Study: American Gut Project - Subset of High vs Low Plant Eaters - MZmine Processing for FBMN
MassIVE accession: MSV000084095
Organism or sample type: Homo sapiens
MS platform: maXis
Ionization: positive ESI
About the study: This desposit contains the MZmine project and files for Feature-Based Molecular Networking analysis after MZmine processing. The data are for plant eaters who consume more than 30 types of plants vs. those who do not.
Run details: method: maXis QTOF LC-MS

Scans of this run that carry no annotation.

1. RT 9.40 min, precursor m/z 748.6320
Top [> 50 %]: 748.6371, 227.2012
High [20–50 %]: 283.2657
Mid [5–20 %]: 255.2322, 228.2041, 284.2703, 311.2923
Low [≤ 5 %]: 199.1732, 200.1687, 312.3042, 256.2458, 746.0908, 323.3076, 153.1291, 88.0632, 227.1359, 575.5121, 745.9946

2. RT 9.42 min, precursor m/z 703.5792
Top [> 50 %]: 283.2654, 227.2026
High [20–50 %]: 255.2341
Mid [5–20 %]: 284.2694, 228.2089, 256.2373, 199.1717
Low [≤ 5 %]: 311.2984, 109.1006, 133.0872

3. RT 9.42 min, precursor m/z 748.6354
Top [> 50 %]: 748.6356, 283.2662, 227.2059
High [20–50 %]: 255.2364
Mid [5–20 %]: 228.2061, 309.2897, 199.1698, 284.2757, 469.3141, 339.3304, 746.6015
Low [≤ 5 %]: 310.2890, 256.2389, 512.8040, 215.1071, 746.5225, 257.2454, 311.2933

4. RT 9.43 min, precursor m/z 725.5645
Top [> 50 %]: 725.5645
Low [≤ 5 %]: 309.2813, 227.2050, 283.2665, 341.2986, 704.5840, 721.6053, 525.3737

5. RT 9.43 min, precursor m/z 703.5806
Top [> 50 %]: 227.2026, 283.2681
High [20–50 %]: 255.2385, 199.1735, 284.2714
Mid [5–20 %]: 311.2960, 256.2408, 285.2711, 312.3041, 228.2065
Low [≤ 5 %]: 145.0460, 290.7136, 257.2387, 525.9340, 426.3752, 316.2570, 299.2603, 227.1619

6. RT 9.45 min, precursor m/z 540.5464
Top [> 50 %]: 522.5303
High [20–50 %]: 540.5488, 264.2735, 523.5383, 280.3077
Mid [5–20 %]: 298.3166, 520.5228, 282.2849, 242.2560, 265.2827, 299.3191, 284.3023, 524.5481, 137.1358, 267.2910, 521.5214, 270.2792, 95.0868

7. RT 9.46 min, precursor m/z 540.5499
Top [> 50 %]: 522.5406
High [20–50 %]: 540.5571, 264.2812, 520.5200, 523.5369
Mid [5–20 %]: 256.2710, 284.3020, 298.3221, 266.2851, 521.5332, 81.0717, 265.2746, 242.2510, 123.1185, 97.1006, 316.3275, 302.3050, 95.0875

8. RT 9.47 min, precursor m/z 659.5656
Top [> 50 %]: 283.2711, 227.2075, 255.2394
Mid [5–20 %]: 284.2739, 256.2415, 228.2078
Low [≤ 5 %]: 311.3035, 285.2780, 95.0890

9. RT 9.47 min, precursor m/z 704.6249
Top [> 50 %]: 704.6248
High [20–50 %]: 283.2743, 255.2424, 227.2053
Mid [5–20 %]: 284.2814
Low [≤ 5 %]: 228.2077, 309.2945, 702.6848, 256.2413, 347.2795, 702.4196, 434.3047, 304.1556, 192.1009, 574.4193, 583.4861, 350.1750, 310.3305

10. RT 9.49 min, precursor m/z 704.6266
Top [> 50 %]: 704.6281
High [20–50 %]: 227.2038, 255.2391
Mid [5–20 %]: 283.2762, 228.2121, 284.2786, 310.3016, 311.2968, 702.4786
Low [≤ 5 %]: 309.2947, 117.0950, 214.1241, 285.2763, 589.3750, 334.1685, 607.3988, 89.0594, 675.4702

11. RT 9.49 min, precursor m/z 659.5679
Top [> 50 %]: 283.2737, 227.2079
High [20–50 %]: 255.2404
Mid [5–20 %]: 284.2752, 311.3022, 228.2094, 199.1754, 256.2448
Low [≤ 5 %]: 227.1730, 657.3929, 257.2419, 83.0880, 138.1016, 309.2832

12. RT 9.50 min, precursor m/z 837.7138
Top [> 50 %]: 837.7114
Low [≤ 5 %]: 835.6118, 312.3051, 311.3061, 553.4209, 175.1397, 833.6777, 457.2539, 309.2903, 484.0546, 339.2842, 199.1012, 554.4356, 835.5471, 361.2277, 834.6976, 785.4677, 834.7532

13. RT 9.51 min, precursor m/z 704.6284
Top [> 50 %]: 227.2079
High [20–50 %]: 309.2934, 283.2747, 228.2121, 704.6284
Mid [5–20 %]: 255.2462, 199.1740, 702.6161, 609.6853, 676.2679, 256.2453, 229.2109, 701.5510, 100.0533, 167.1696, 310.2931, 397.3279, 507.3878

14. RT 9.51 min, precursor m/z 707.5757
Top [> 50 %]: 707.5756
Low [≤ 5 %]: 704.6426, 227.2109, 705.6494, 310.2934, 199.1783, 283.2756, 309.2917, 638.8385, 191.1566, 703.5417, 565.9019, 705.4833, 705.5583

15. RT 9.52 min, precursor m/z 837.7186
Top [> 50 %]: 837.7186
Low [≤ 5 %]: 834.5463, 312.3092, 833.6558, 311.3036, 227.2089, 834.7078, 836.1940, 183.1268, 117.0939, 126.0662, 460.4139, 835.6262, 637.4999, 833.7529, 311.2095, 564.5667, 825.8091

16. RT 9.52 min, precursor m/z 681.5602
Top [> 50 %]: 681.5560
Mid [5–20 %]: 227.2108
Low [≤ 5 %]: 309.2988, 679.4503, 678.4471, 255.2423, 295.3339, 311.3079, 412.4456, 339.2656, 203.1038, 519.3027, 333.3569, 628.6163, 670.8970, 133.1003, 312.3127, 425.3104

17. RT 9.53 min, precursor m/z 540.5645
Top [> 50 %]: 522.5543
High [20–50 %]: 540.5609, 523.5538, 266.2949
Mid [5–20 %]: 109.1047, 284.3107, 302.3255, 521.5483, 254.3008, 255.2971, 270.2945, 504.5338, 298.3208, 242.2421, 538.5715, 87.0446, 88.0787, 524.5462

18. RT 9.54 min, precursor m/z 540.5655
Top [> 50 %]: 522.5538
High [20–50 %]: 540.5645, 523.5546, 284.3075
Mid [5–20 %]: 266.2961, 302.3258, 256.2808, 504.5374, 298.3264, 270.2975, 254.2958
Low [≤ 5 %]: 299.3298, 95.0905, 303.3260, 240.2838, 282.2899, 242.2625, 264.2778

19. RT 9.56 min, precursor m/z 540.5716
Top [> 50 %]: 522.5562
High [20–50 %]: 284.3160, 540.5667, 523.5628
Mid [5–20 %]: 302.3282, 537.4272, 266.3035, 256.2812, 270.2955, 524.5662, 282.3047, 81.0708
Low [≤ 5 %]: 505.5479, 538.4249, 257.2818, 242.2614, 243.2647, 504.5560

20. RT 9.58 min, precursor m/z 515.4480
Top [> 50 %]: 143.0258
High [20–50 %]: 89.0109
Mid [5–20 %]: 161.0366, 144.0285, 329.2311, 115.0268, 179.0473
Low [≤ 5 %]: 145.0190, 85.1032

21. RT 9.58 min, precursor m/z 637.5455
Top [> 50 %]: 637.5459
Low [≤ 5 %]: 313.3246, 150.1426, 281.9546, 308.7115, 227.2169, 635.5516, 564.5249, 629.6011, 281.2647, 309.3005, 379.4308, 281.9777

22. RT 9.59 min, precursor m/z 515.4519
Top [> 50 %]: 143.0268
Mid [5–20 %]: 89.0117, 161.0360, 329.2381, 115.0295
Low [≤ 5 %]: 144.0263, 145.0268, 330.2614

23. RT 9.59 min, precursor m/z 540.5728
Top [> 50 %]: 537.4362, 522.5636, 538.4379
High [20–50 %]: 540.5781, 284.3152, 523.5664, 256.2827, 282.3012
Mid [5–20 %]: 538.5645, 266.2983, 302.3276, 311.3062, 493.4652, 509.5477
Low [≤ 5 %]: 264.2994, 268.2794, 521.5448, 299.3368

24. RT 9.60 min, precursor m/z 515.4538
Top [> 50 %]: 143.0273
Mid [5–20 %]: 89.0119, 161.0403, 115.0304, 329.2442
Low [≤ 5 %]: 179.0497, 144.0353, 145.0267, 117.0272, 330.2468

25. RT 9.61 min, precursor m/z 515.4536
Top [> 50 %]: 143.0272
High [20–50 %]: 89.0122
Mid [5–20 %]: 329.2461, 161.0388, 115.0314, 144.0297
Low [≤ 5 %]: 330.2495, 347.2522, 512.5459, 145.0247, 301.2444, 91.0097, 148.0881, 161.0182, 498.4609, 457.3896

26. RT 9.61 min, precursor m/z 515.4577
Top [> 50 %]: 143.0284
Mid [5–20 %]: 161.0421, 89.0120, 329.2408
Low [≤ 5 %]: 115.0326, 179.0562, 180.0674, 144.0370, 283.1964, 347.2479

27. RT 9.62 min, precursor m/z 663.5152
Top [> 50 %]: 663.5150, 607.4452, 439.2440
High [20–50 %]: 608.4542, 495.3098, 327.1107, 383.1773, 496.3164, 551.3752
Mid [5–20 %]: 552.3782, 251.0732, 440.2457, 609.4755, 384.1754
Low [≤ 5 %]: 307.1315, 228.2298, 553.3948, 132.1027

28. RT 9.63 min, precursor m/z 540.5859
Top [> 50 %]: 522.5740
High [20–50 %]: 540.5922, 284.3188, 523.5788, 266.3131
Mid [5–20 %]: 302.3349, 538.4435, 256.2895, 285.3237, 504.5662, 538.5613, 520.5594, 537.4435, 523.0330, 522.6821, 538.4956, 240.2694
Low [≤ 5 %]: 524.5945

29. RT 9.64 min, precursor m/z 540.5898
Top [> 50 %]: 522.5756
High [20–50 %]: 284.3222, 540.5859, 266.3141, 523.5770
Mid [5–20 %]: 537.4562, 302.3365, 256.2900, 504.5693, 303.3388, 125.1446, 179.2019
Low [≤ 5 %]: 186.2037, 81.0781, 202.2076, 503.3931, 258.3031, 158.1677

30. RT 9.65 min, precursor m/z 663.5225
Top [> 50 %]: 663.5231, 607.4537, 439.2497, 495.3170
High [20–50 %]: 551.3848, 608.4604, 383.1801, 327.1126
Mid [5–20 %]: 496.3224, 251.0732, 440.2518, 552.3896, 609.4646, 328.1133
Low [≤ 5 %]: 384.1835, 252.0800, 147.1323, 385.1883

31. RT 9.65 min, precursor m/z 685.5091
Top [> 50 %]: 685.5063
Mid [5–20 %]: 311.3253
Low [≤ 5 %]: 440.2576, 682.6102, 312.3347, 284.2911, 609.4435, 353.7177, 481.4432, 159.1308, 553.3919, 665.5433, 552.3744, 407.4740, 566.0175, 327.1041, 665.6001

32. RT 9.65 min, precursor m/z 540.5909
Top [> 50 %]: 522.5816, 540.5974
High [20–50 %]: 284.3215, 523.5779, 302.3363, 266.3126
Mid [5–20 %]: 97.1082, 538.4515, 256.2873, 81.0759, 171.1595, 537.4526, 504.5607, 111.1271, 97.0728, 282.3145, 78.0495, 287.3373

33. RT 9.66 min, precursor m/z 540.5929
Top [> 50 %]: 522.5826
High [20–50 %]: 540.6000, 284.3233
Mid [5–20 %]: 255.3161, 254.3106, 523.5859, 266.3109, 256.2942, 95.0987, 81.0801, 282.3121, 84.0981, 255.2634, 257.2927, 125.1469, 85.0751, 285.3256, 286.3045

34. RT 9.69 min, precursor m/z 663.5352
Top [> 50 %]: 663.5381, 439.2590, 607.4624
High [20–50 %]: 495.3321, 327.1212, 496.3309, 440.2589, 551.3993
Mid [5–20 %]: 383.1877, 307.1452, 147.1381, 384.1914, 608.4800, 251.0799, 546.8362, 607.2373, 609.4741, 521.3279

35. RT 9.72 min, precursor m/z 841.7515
Top [> 50 %]: 841.7562
Low [≤ 5 %]: 586.4838, 283.3001, 837.7874, 284.3068, 839.8021, 838.8384, 838.7540, 109.1099, 737.6495, 838.5317, 839.7686, 839.0916, 227.2263, 255.2742, 285.3096, 370.8839, 830.6166

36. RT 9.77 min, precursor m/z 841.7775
Top [> 50 %]: 841.7788
Low [≤ 5 %]: 837.8231, 838.8257, 227.2407, 255.2730, 312.3453, 839.6722, 309.3303, 283.3089, 311.3475

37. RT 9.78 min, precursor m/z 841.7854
Top [> 50 %]: 841.7903
Low [≤ 5 %]: 255.2858, 837.8342, 284.3176, 838.8265, 586.5055, 518.3809, 557.4669, 641.5899, 97.1149, 642.5901, 773.1332, 820.7452, 271.2048, 838.7390, 359.3010, 629.1072, 227.2358

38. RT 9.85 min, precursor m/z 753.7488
Top [> 50 %]: 753.7460
Low [≤ 5 %]: 255.2924, 525.4937, 750.7925, 244.2100, 616.4084, 751.7668, 409.3850, 750.8412, 471.4295, 117.0869, 227.2404, 750.6796, 284.3289, 750.2758, 251.1218, 283.3220, 751.7111

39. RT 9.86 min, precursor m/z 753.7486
Top [> 50 %]: 753.7493
Low [≤ 5 %]: 294.7589, 312.3747, 256.2882, 284.3215

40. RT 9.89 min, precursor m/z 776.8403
Top [> 50 %]: 776.8421
High [20–50 %]: 255.2904
Mid [5–20 %]: 311.3652, 283.3306, 227.2520, 309.3510, 256.2914
Low [≤ 5 %]: 312.3654, 552.5292, 774.7529, 469.4274, 497.4308, 709.9306, 228.2492, 310.3705, 173.1831, 501.4069, 774.8134

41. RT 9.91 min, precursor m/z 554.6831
Top [> 50 %]: 536.6674, 554.6820
High [20–50 %]: 537.6698
Mid [5–20 %]: 551.5540, 256.3212, 109.1309, 121.1265, 296.3697, 538.6649, 123.1440, 536.5951, 199.2222, 128.0948, 137.1621, 469.0414, 551.7721, 94.0907, 551.7504

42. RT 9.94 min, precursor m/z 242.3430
Top [> 50 %]: 242.3447
Mid [5–20 %]: 241.2936, 241.3682, 242.3018

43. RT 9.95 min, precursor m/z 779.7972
Top [> 50 %]: 779.7923
Mid [5–20 %]: 776.8485, 777.8503
Low [≤ 5 %]: 497.4792, 255.2887, 311.3730, 777.7492, 311.2694, 286.2260, 292.2993, 329.2480, 233.2181, 289.7628, 674.4324, 117.1167, 514.4222, 469.4233, 558.5606

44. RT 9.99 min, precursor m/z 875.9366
Top [> 50 %]: 311.3714, 283.3329
High [20–50 %]: 312.3749
Mid [5–20 %]: 284.3360
Low [≤ 5 %]: 313.3802

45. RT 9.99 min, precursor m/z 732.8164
Top [> 50 %]: 732.8120
High [20–50 %]: 227.2537
Mid [5–20 %]: 255.2950, 311.3770, 283.3339, 729.6899, 309.3496, 228.2647
Low [≤ 5 %]: 312.3687, 725.2725, 310.3589, 605.5524, 327.3776, 730.3595, 359.3995, 730.7921, 233.2446, 330.3013

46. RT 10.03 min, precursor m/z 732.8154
Top [> 50 %]: 732.8153, 255.2936, 309.3560
High [20–50 %]: 227.2553, 310.3610
Mid [5–20 %]: 311.3665, 730.7957, 256.3011, 453.4299, 730.6766, 312.3763, 491.5944, 507.4868, 731.0595, 435.4746, 662.6186, 331.2575, 372.3201

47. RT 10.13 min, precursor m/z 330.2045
Top [> 50 %]: 207.1237, 124.0876
High [20–50 %]: 226.8955, 165.1138, 282.8853
Mid [5–20 %]: 264.8713, 208.8845, 148.0845, 166.1190, 284.8894, 208.1202, 107.0596, 134.9434, 231.1258, 123.1001, 154.0173, 326.9146, 328.3099

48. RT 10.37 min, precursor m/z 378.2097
Top [> 50 %]: 355.1926
High [20–50 %]: 335.1647, 356.1964
Mid [5–20 %]: 353.1849, 354.2148, 161.9905, 336.1733, 314.8557, 334.1533, 254.0884, 179.0509, 285.1277, 132.9965, 125.9744, 171.0095, 235.0478, 306.3500, 337.1850

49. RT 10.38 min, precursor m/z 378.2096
Top [> 50 %]: 355.1919
High [20–50 %]: 335.1673, 356.1929, 353.1863
Mid [5–20 %]: 337.1810, 328.8343, 332.8206, 333.1722, 239.0548, 165.0332, 198.0374, 317.8407, 351.1635, 338.1881, 187.0099, 102.0945, 151.0229, 183.0430

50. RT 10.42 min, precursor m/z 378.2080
Top [> 50 %]: 355.1939
High [20–50 %]: 335.1667, 356.1998, 353.1754
Mid [5–20 %]: 333.1658, 337.1855, 331.1388, 357.2017, 351.1588, 354.1831, 337.8470, 189.0335, 138.9832, 156.9925, 259.1021, 132.9955, 216.7887, 188.0028

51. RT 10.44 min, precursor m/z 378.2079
Top [> 50 %]: 355.1939, 335.1671
High [20–50 %]: 337.1786, 356.1936
Mid [5–20 %]: 353.1747, 353.2097, 151.0194, 336.1628, 134.9876, 155.0140, 165.0371, 227.2042, 351.1831, 200.0170, 213.0330, 338.1863, 241.0486, 331.1327

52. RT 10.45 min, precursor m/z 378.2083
Top [> 50 %]: 355.1933
High [20–50 %]: 335.1691, 356.1954, 353.1742
Mid [5–20 %]: 337.1785, 333.1529, 334.1593, 179.0530, 151.0261, 255.0741, 332.1440, 357.2003, 336.1644, 126.9843, 193.0298, 334.1834, 237.0573, 134.9903

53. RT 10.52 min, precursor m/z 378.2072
Top [> 50 %]: 355.1948, 335.1660
High [20–50 %]: 353.1757, 356.1945
Mid [5–20 %]: 336.1643, 337.1762, 334.1575, 164.9986, 331.1418, 188.0117, 201.0320, 332.8671, 333.1519, 163.0225, 309.1273, 333.1721, 327.3719, 354.1821

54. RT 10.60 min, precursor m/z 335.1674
Top [> 50 %]: 335.1677
High [20–50 %]: 226.8886, 281.8732, 275.8713, 289.8785, 233.9173, 230.8344, 314.8596, 328.8377, 333.1549
Mid [5–20 %]: 90.9484, 194.7702, 235.0108, 261.0371, 287.8982, 169.0050, 205.0130, 168.0066

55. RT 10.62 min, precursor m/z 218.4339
Top [> 50 %]: 95.0845, 168.9977, 145.9676, 149.9866, 209.9616, 153.0009, 141.9656, 199.9527, 200.0398, 103.0062, 165.9795, 197.9975, 173.8759, 144.9558, 167.9821, 159.9647, 195.9777
High [20–50 %]: 96.0895

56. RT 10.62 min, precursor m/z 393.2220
Top [> 50 %]: 347.1883, 365.1967
High [20–50 %]: 370.2029, 348.1944, 149.0213, 325.1371, 329.1750
Mid [5–20 %]: 148.9830, 366.1970, 151.0183, 271.0968, 305.1261, 307.1461, 118.9841, 220.9883, 163.0233, 327.1687, 328.1785

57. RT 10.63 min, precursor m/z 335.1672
Top [> 50 %]: 335.1693, 333.1570
High [20–50 %]: 227.2023, 281.8809, 264.8506, 194.9830, 215.8760, 216.9007, 311.8244, 159.9771
Mid [5–20 %]: 289.8735, 200.8723, 254.8845, 267.8635, 177.0137, 282.8752, 192.9948, 246.8902

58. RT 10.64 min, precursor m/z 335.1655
Top [> 50 %]: 335.1635, 226.8943, 208.8859
High [20–50 %]: 283.0909, 282.8781, 289.8787, 190.8709, 227.1970, 130.9834, 203.0505, 153.9935, 253.8561, 199.0111, 286.8842
Mid [5–20 %]: 218.9085, 164.9968, 273.8560, 127.9944

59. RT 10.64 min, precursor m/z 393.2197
Top [> 50 %]: 347.1858, 365.1934
High [20–50 %]: 329.1738, 393.2193, 327.1625, 346.1856, 339.3127, 177.0058, 330.1565
Mid [5–20 %]: 358.8159, 284.0863, 347.3394, 171.0122, 270.0538, 141.9823, 152.0225, 305.1219, 195.0103

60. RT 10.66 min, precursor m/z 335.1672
Top [> 50 %]: 333.1532
High [20–50 %]: 252.8709, 282.8802, 215.9010, 227.2049, 321.3632, 226.8900, 269.0842, 285.8965, 254.8863, 90.9472, 177.8666, 79.0555, 125.9941, 134.9909, 208.8809, 152.1102, 163.9400
